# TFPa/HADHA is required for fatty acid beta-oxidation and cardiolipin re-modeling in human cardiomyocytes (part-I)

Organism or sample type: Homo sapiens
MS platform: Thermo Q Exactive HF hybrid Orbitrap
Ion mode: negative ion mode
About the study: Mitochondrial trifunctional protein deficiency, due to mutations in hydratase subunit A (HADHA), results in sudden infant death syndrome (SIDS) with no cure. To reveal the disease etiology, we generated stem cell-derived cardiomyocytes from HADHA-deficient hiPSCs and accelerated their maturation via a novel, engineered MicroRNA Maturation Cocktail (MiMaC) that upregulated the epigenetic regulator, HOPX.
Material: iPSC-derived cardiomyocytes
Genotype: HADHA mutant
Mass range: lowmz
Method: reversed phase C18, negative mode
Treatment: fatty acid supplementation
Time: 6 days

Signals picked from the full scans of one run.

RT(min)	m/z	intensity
12.76	200.9447	1.6e5
12.76	201.8585	1.6e5
12.76	364.9515	1.2e5
12.77	140.9864	1.2e5
12.78	411.0239	1.3e5
12.78	159.0126	1.2e5
12.78	215.8998	1.2e5
12.79	431.1929	1.4e5
12.81	212.0185	6.9e5
12.82	198.8965	3.4e5
12.82	212.0967	1.2e5
12.82	492.9910	1.2e5
12.83	117.9275	5.5e5
12.83	450.9803	1.1e5
12.84	134.8938	8.5e5
12.84	212.0524	1.1e5
12.86	200.8925	2.8e5
12.89	215.8976	1.3e5
12.89	212.1349	3.4e5
12.90	212.9246	1.2e5
12.91	211.2299	1.2e5
12.92	212.0213	4.4e5
12.93	211.2262	1.2e5
